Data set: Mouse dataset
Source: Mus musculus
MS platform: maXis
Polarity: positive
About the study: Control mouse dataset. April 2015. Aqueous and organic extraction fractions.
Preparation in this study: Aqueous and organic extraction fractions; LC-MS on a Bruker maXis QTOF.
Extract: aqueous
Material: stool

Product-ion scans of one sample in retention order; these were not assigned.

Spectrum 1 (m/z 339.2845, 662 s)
ProductMz: 337.2024; 320.1981; 319.1923; 190.9993; 185.0105; 174.9934; 170.9938; 147.1145; 140.9937; 128.9853
relative abundance: 95.5; 19.8; 100.0; 9.5; 10.0; 8.4; 23.2; 9.7; 10.0; 9.1

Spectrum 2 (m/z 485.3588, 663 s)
ProductMz: 485.3567; 483.3820; 482.3548; 454.3566; 453.3631; 337.2057; 326.7178; 319.2001; 200.1060; 152.0609
relative abundance: 100.0; 24.6; 4.7; 3.0; 7.6; 4.0; 3.1; 4.0; 3.2; 3.0

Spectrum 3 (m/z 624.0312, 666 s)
ProductMz: 622.0284; 558.0144; 540.0060; 477.9882; 475.9937; 455.9860; 393.9688; 361.2051; 343.1929
relative abundance: 100.0; 4.7; 12.7; 4.5; 3.2; 2.8; 2.3; 2.0; 4.6

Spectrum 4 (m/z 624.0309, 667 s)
ProductMz: 624.0288; 622.0287; 558.0176; 541.0084; 540.0057; 477.9903; 475.9937; 455.9870; 413.9734; 393.9711
relative abundance: 2.7; 100.0; 3.6; 2.2; 13.1; 4.6; 2.9; 3.4; 2.7; 3.8

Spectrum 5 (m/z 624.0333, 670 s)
ProductMz: 624.0306; 622.0294; 558.0153; 540.0063; 477.9886; 475.9950; 455.9856; 415.9706; 393.9698; 351.9610
relative abundance: 3.3; 100.0; 5.7; 16.4; 5.3; 3.3; 2.3; 2.4; 3.5; 2.2

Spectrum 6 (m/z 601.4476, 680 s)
ProductMz: 418.1834; 379.2551; 364.2205; 363.2237; 361.2147; 349.2047; 347.2221; 346.2105; 345.2093; 307.1969
relative abundance: 11.9; 16.7; 8.8; 31.9; 8.3; 12.8; 11.1; 18.7; 100.0; 11.1

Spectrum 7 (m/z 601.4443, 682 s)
ProductMz: 558.0176; 364.2203; 363.2193; 346.2094; 345.2083; 343.2017; 270.9738; 267.0697; 195.1118; 98.9783
relative abundance: 11.5; 17.8; 74.0; 20.9; 100.0; 13.6; 10.9; 11.2; 10.5; 11.2

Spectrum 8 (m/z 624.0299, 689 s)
ProductMz: 624.0324; 622.0289; 558.0156; 540.0055; 477.9863; 475.9933; 455.9902; 415.9722; 393.9702; 331.9520
relative abundance: 2.1; 100.0; 5.6; 12.6; 7.0; 3.6; 2.6; 3.5; 2.6; 2.3

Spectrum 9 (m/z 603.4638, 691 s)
ProductMz: 359.2628; 358.2324; 357.2325; 341.2352; 340.2231; 339.2211; 337.1978; 323.2152; 322.2130; 321.2113
relative abundance: 3.0; 5.2; 24.3; 3.3; 27.8; 100.0; 3.2; 4.0; 17.2; 59.8

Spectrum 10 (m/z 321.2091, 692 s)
ProductMz: 321.2103; 247.2370; 223.1402; 193.1100; 193.0546; 191.1747; 181.0577; 107.0782; 97.9670; 97.1042
relative abundance: 100.0; 15.3; 15.1; 15.1; 14.9; 22.7; 22.7; 14.4; 14.4; 19.8

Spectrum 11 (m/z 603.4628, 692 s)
ProductMz: 358.2308; 357.2305; 341.2223; 340.2230; 339.2195; 337.2032; 323.2348; 323.2082; 322.2131; 321.2088
relative abundance: 4.2; 27.0; 4.8; 21.9; 100.0; 6.2; 3.7; 4.7; 12.4; 87.4

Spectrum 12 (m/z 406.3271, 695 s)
ProductMz: 406.3257; 360.3267; 358.2273; 357.2303; 341.2271; 340.2223; 339.2198; 322.2158; 321.2086; 184.0728
relative abundance: 11.5; 14.2; 5.9; 22.7; 10.4; 13.1; 100.0; 17.1; 74.5; 5.6

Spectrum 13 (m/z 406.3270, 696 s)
ProductMz: 360.3238; 358.2321; 357.2304; 343.2131; 340.2220; 339.2191; 325.2155; 322.2130; 321.2094; 168.0431
relative abundance: 8.8; 9.2; 23.3; 6.0; 27.2; 100.0; 7.3; 20.0; 71.8; 6.6

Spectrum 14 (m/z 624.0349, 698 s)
ProductMz: 622.0295; 558.0190; 541.0120; 540.0057; 477.9882; 475.9916; 455.9893; 413.9747; 393.9698; 331.9535
relative abundance: 100.0; 4.1; 2.1; 11.5; 5.9; 2.2; 2.7; 2.3; 2.8; 2.2

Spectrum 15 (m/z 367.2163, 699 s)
ProductMz: 357.2284; 341.2321; 340.2289; 339.2194; 322.2112; 321.2067; 234.0838; 157.1037; 114.9676; 61.0820
relative abundance: 26.9; 11.9; 19.3; 100.0; 21.3; 46.2; 8.7; 7.9; 8.0; 7.7

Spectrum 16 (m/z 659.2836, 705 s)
ProductMz: 659.2918; 616.5306; 494.8345; 438.9467; 355.0902; 318.0308; 317.0661; 255.1202; 161.1326; 127.0242
relative abundance: 100.0; 16.1; 15.3; 15.8; 17.6; 17.1; 15.5; 18.4; 16.8; 15.5

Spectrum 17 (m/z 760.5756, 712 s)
ProductMz: 735.3675; 531.8031; 474.9611; 396.2411; 350.6750; 186.0947; 185.0760; 184.0727; 155.0102; 121.1649
relative abundance: 9.5; 9.8; 9.3; 10.7; 11.3; 9.3; 9.8; 100.0; 10.4; 9.6

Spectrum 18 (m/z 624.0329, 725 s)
ProductMz: 622.0286; 558.0161; 540.0051; 477.9883; 475.9918; 455.9871; 415.9724; 413.9763; 393.9694; 351.9612
relative abundance: 100.0; 4.7; 13.9; 6.5; 2.9; 2.7; 2.9; 3.6; 3.2; 2.2

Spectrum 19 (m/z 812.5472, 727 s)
ProductMz: 810.5129; 650.3740; 628.5236; 627.5493; 366.1982; 271.1639; 207.9975; 186.1030; 184.0744; 146.9845
relative abundance: 11.6; 12.0; 12.3; 16.0; 11.0; 13.4; 12.2; 11.0; 100.0; 14.2

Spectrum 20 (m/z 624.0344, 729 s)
ProductMz: 624.0349; 622.0288; 558.0162; 540.0063; 477.9907; 475.9915; 455.9852; 415.9729; 393.9709; 351.9615
relative abundance: 2.6; 100.0; 3.6; 12.0; 5.2; 2.7; 2.3; 2.4; 4.0; 2.1

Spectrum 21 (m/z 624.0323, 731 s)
ProductMz: 624.0278; 622.0288; 558.0129; 541.0098; 540.0037; 477.9879; 475.9921; 455.9879; 413.9757; 393.9693
relative abundance: 3.5; 100.0; 4.9; 2.5; 14.4; 6.5; 3.0; 2.6; 3.5; 3.4

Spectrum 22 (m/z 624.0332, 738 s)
ProductMz: 624.0389; 622.0284; 558.0126; 540.0057; 477.9873; 475.9907; 455.9882; 415.9743; 393.9701
relative abundance: 2.4; 100.0; 4.2; 11.8; 5.1; 3.6; 2.6; 3.3; 3.2

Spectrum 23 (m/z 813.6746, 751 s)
ProductMz: 630.5318; 629.5330; 628.5312; 627.5306; 392.2778; 337.8767; 207.9931; 184.0744; 135.1190; 123.1137
relative abundance: 21.5; 11.5; 12.1; 15.4; 9.9; 9.1; 12.4; 100.0; 8.7; 9.0

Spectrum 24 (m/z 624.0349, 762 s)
ProductMz: 624.0304; 622.0289; 558.0143; 540.0070; 477.9899; 475.9943; 455.9864; 415.9750; 413.9779; 393.9714
relative abundance: 2.7; 100.0; 4.2; 11.1; 5.5; 2.9; 2.1; 2.5; 2.1; 2.4

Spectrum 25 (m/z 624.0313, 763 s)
ProductMz: 624.0325; 622.0295; 558.0148; 540.0065; 477.9887; 475.9935; 455.9839; 415.9709; 413.9781; 393.9702
relative abundance: 3.5; 100.0; 4.8; 17.0; 7.7; 3.7; 4.2; 3.5; 3.3; 4.0

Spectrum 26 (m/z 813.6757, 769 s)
ProductMz: 813.6732; 630.5596; 629.5482; 627.5326; 542.7780; 378.7655; 363.2791; 192.1157; 184.0724; 163.1502
relative abundance: 9.1; 10.3; 23.2; 24.6; 8.2; 7.6; 7.5; 7.6; 100.0; 9.2

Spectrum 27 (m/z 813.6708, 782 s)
ProductMz: 811.5863; 777.5220; 629.5486; 627.5354; 590.6471; 433.2612; 228.8185; 207.9995; 184.0726; 124.9979
relative abundance: 7.4; 7.0; 19.0; 12.0; 7.4; 8.6; 7.2; 12.9; 100.0; 8.3

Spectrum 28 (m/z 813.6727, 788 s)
ProductMz: 630.5707; 629.5407; 628.5485; 627.5339; 554.8440; 341.3102; 314.6717; 277.0056; 207.9971; 184.0718
relative abundance: 7.4; 15.5; 10.1; 12.9; 6.7; 8.8; 7.4; 6.5; 16.0; 100.0

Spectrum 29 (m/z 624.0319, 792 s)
ProductMz: 624.0286; 622.0287; 558.0140; 540.0051; 477.9879; 475.9944; 455.9855; 415.9695; 413.9749; 393.9705
relative abundance: 2.8; 100.0; 4.0; 14.1; 4.8; 2.1; 3.4; 2.2; 2.8; 3.9

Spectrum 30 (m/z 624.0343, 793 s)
ProductMz: 624.0339; 622.0283; 558.0145; 540.0068; 477.9887; 475.9927; 455.9899; 413.9737; 393.9685; 351.9634
relative abundance: 2.5; 100.0; 5.1; 13.3; 4.2; 3.7; 2.3; 3.6; 3.5; 2.4

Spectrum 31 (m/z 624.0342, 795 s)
ProductMz: 624.0326; 622.0285; 558.0146; 540.0055; 477.9897; 475.9962; 455.9875; 415.9705; 413.9725; 393.9727
relative abundance: 2.3; 100.0; 5.5; 13.8; 5.7; 3.3; 2.7; 2.4; 2.1; 3.5

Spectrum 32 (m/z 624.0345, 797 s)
ProductMz: 624.0317; 622.0285; 558.0172; 540.0058; 477.9876; 475.9949; 415.9761; 413.9765; 393.9705; 351.9569
relative abundance: 3.5; 100.0; 4.3; 13.8; 4.3; 4.1; 3.1; 2.8; 4.8; 3.0

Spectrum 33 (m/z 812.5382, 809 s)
ProductMz: 810.5285; 772.7680; 629.5507; 627.5292; 480.9656; 341.3039; 269.8609; 208.0007; 184.0732; 124.9955
relative abundance: 10.0; 9.4; 16.2; 10.6; 10.1; 11.3; 14.0; 29.9; 100.0; 9.4

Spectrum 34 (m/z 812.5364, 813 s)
ProductMz: 809.3232; 751.5823; 629.5395; 627.5278; 620.7237; 606.5456; 499.3164; 396.2929; 207.9963; 184.0717
relative abundance: 21.4; 17.1; 25.4; 21.8; 16.2; 18.3; 15.8; 18.3; 23.1; 100.0

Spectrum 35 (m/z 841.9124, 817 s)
ProductMz: 841.9111; 838.9035; 838.5432; 838.2141; 802.5208; 654.5477; 284.8222; 195.1486; 184.0702; 120.9854
relative abundance: 100.0; 18.3; 14.9; 13.4; 13.1; 12.6; 11.4; 13.7; 21.4; 11.4

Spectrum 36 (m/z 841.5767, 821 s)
ProductMz: 841.5733; 838.2327; 836.0718; 798.8657; 784.5024; 739.4751; 554.8720; 233.1743; 184.0732; 157.1286
relative abundance: 100.0; 34.2; 25.8; 21.8; 23.2; 23.2; 22.1; 26.2; 42.3; 23.5

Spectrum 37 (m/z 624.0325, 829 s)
ProductMz: 624.0317; 622.0285; 558.0161; 540.0046; 477.9914; 475.9969; 455.9886; 415.9727; 393.9703; 331.9530
relative abundance: 3.4; 100.0; 4.9; 13.1; 3.7; 2.9; 2.4; 2.4; 3.1; 2.2

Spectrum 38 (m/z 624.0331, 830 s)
ProductMz: 624.0306; 622.0281; 558.0177; 541.0055; 540.0063; 477.9856; 475.9911; 455.9872; 415.9725; 393.9723
relative abundance: 2.9; 100.0; 5.4; 3.3; 15.7; 5.9; 2.7; 3.7; 2.4; 3.9

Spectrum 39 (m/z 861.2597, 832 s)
ProductMz: 861.2585; 859.5294; 855.8040; 699.4840; 621.4314; 525.8347; 525.3583; 438.2798; 380.2556; 186.1218
relative abundance: 100.0; 8.1; 7.3; 8.5; 10.7; 11.3; 7.6; 10.3; 8.6; 9.2

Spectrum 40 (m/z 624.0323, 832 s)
ProductMz: 624.0341; 622.0287; 558.0155; 540.0056; 477.9903; 475.9948; 455.9877; 393.9688
relative abundance: 3.6; 100.0; 4.7; 13.5; 6.3; 3.0; 2.5; 2.5

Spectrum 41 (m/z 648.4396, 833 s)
ProductMz: 648.4341; 645.4480; 603.8767; 571.3774; 545.4052; 525.3528; 516.3538; 474.9350; 322.2004; 274.6949
relative abundance: 100.0; 22.3; 19.5; 22.3; 20.6; 24.3; 24.8; 18.8; 28.6; 19.5

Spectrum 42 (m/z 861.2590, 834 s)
ProductMz: 861.2560; 858.5981; 858.5657; 857.8878; 854.4079; 712.8223; 564.3777; 496.8224; 446.7074; 175.1351
relative abundance: 100.0; 14.5; 10.5; 19.9; 10.7; 11.0; 10.6; 11.3; 11.8; 10.2

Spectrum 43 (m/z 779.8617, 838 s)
ProductMz: 779.8571; 776.3134; 776.2746; 762.0234; 755.8556; 725.5731; 716.4896; 537.9714; 305.0972; 107.9691
relative abundance: 100.0; 24.2; 40.5; 24.6; 30.6; 25.9; 23.9; 23.9; 23.6; 24.9

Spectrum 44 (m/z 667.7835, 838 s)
ProductMz: 667.7857; 666.2031; 666.0040; 664.1641; 627.1667; 560.3521; 429.2916; 415.2665; 351.2197; 284.8159
relative abundance: 100.0; 53.7; 17.1; 16.7; 16.5; 16.7; 16.3; 19.8; 22.7; 17.6

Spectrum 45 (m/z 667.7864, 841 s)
ProductMz: 667.7898; 666.2024; 666.1592; 665.9503; 665.4535; 623.0184; 609.7307; 460.2949; 430.9325; 380.2274
relative abundance: 100.0; 40.1; 16.2; 25.3; 15.4; 20.4; 14.8; 15.2; 17.8; 16.4

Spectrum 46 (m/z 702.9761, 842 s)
ProductMz: 702.9819; 701.4733; 700.9523; 700.4734; 700.2106; 700.0486; 699.4507; 699.2298; 688.2124; 175.1300
relative abundance: 100.0; 83.5; 23.3; 29.8; 47.9; 35.1; 50.0; 20.9; 24.6; 29.1

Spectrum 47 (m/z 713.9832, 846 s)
ProductMz: 713.9861; 711.9810; 711.4490; 711.2296; 700.4379; 647.1958; 554.8760; 459.9535; 417.2684; 264.1733
relative abundance: 100.0; 23.7; 26.3; 33.7; 21.4; 20.2; 19.4; 21.4; 18.6; 19.9

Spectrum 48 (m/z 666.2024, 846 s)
ProductMz: 666.2010; 664.1793; 663.9486; 663.4418; 663.2279; 663.1814; 651.6924; 622.0146; 563.3855; 365.1023
relative abundance: 100.0; 28.1; 46.3; 57.2; 28.8; 34.0; 41.4; 29.1; 30.5; 41.4

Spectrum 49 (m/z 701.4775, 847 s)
ProductMz: 701.4731; 699.9564; 699.2178; 698.9701; 698.6588; 687.9493; 681.3186; 475.3000; 454.4087; 175.1352
relative abundance: 100.0; 44.4; 36.8; 72.5; 19.5; 21.0; 20.0; 23.7; 20.0; 21.9

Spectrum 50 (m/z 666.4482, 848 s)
ProductMz: 666.4565; 664.4375; 663.8091; 663.6998; 663.3702; 534.6622; 424.0115; 284.8186; 158.9652; 108.0791
relative abundance: 94.4; 53.1; 31.4; 100.0; 29.2; 28.8; 30.6; 44.3; 37.3; 28.8

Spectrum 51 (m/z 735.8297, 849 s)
ProductMz: 735.8360; 700.2694; 667.4368; 662.4434; 548.5337; 496.8206; 496.3399; 436.2761; 436.2687; 333.1997
relative abundance: 100.0; 16.0; 13.6; 14.1; 13.8; 21.5; 13.9; 14.3; 22.6; 13.4

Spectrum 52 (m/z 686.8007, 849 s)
ProductMz: 686.8016; 630.4207; 598.8941; 467.7976; 402.2582; 377.2490; 284.8146; 268.8225; 175.1364; 137.1020
relative abundance: 100.0; 14.6; 20.7; 20.0; 17.3; 15.2; 17.5; 18.9; 15.5; 23.2

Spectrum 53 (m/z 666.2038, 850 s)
ProductMz: 666.1981; 663.4480; 663.1983; 663.0941; 641.9189; 525.3535; 409.7652; 226.9544; 224.1702; 157.1212
relative abundance: 100.0; 26.7; 16.7; 17.4; 23.4; 32.7; 18.0; 25.6; 18.3; 24.5

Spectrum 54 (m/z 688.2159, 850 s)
ProductMz: 688.2108; 686.4726; 685.0745; 675.1818; 631.3555; 598.9039; 402.7614; 291.9113; 233.1829; 209.0524
relative abundance: 100.0; 30.9; 26.2; 23.8; 26.2; 28.9; 24.2; 29.9; 24.2; 25.2

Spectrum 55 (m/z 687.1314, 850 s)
ProductMz: 687.1329; 667.4573; 666.1931; 577.3688; 482.3332; 463.2845; 431.2838; 409.2658; 342.2224; 187.1362
relative abundance: 100.0; 10.2; 10.5; 9.3; 9.0; 11.1; 9.5; 9.0; 9.2; 9.6

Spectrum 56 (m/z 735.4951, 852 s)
ProductMz: 735.4922; 725.2786; 713.7424; 697.6492; 683.1537; 656.9586; 504.3458; 468.3022; 438.7722; 115.0765
relative abundance: 100.0; 11.0; 12.1; 12.1; 11.2; 12.1; 10.6; 19.7; 10.6; 10.3

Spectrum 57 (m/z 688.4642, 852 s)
ProductMz: 688.4586; 686.7952; 686.6799; 686.1428; 671.4585; 665.9363; 603.3834; 439.7691; 437.2560; 135.0027
relative abundance: 40.0; 100.0; 11.9; 11.5; 12.8; 12.0; 16.4; 13.6; 13.6; 21.3

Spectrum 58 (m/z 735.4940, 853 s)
ProductMz: 735.4954; 733.5369; 692.7521; 691.9573; 523.6794; 489.6559; 366.2173; 363.2262; 323.2234; 230.1544
relative abundance: 100.0; 37.7; 24.5; 20.2; 18.9; 18.9; 23.3; 22.2; 18.6; 27.9

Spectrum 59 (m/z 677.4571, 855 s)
ProductMz: 677.4567; 641.4216; 448.3076; 438.7860; 438.2831; 429.2790; 409.7750; 409.2660; 175.1321; 117.0892
relative abundance: 100.0; 18.4; 18.0; 17.6; 17.4; 14.7; 24.7; 17.8; 18.4; 18.8

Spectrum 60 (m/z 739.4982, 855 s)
ProductMz: 739.5001; 737.2150; 736.8394; 736.5052; 736.1620; 735.8351; 735.7249; 702.4623; 687.1470; 352.8069
relative abundance: 100.0; 16.3; 19.7; 27.2; 43.1; 45.3; 15.6; 15.6; 20.9; 17.3
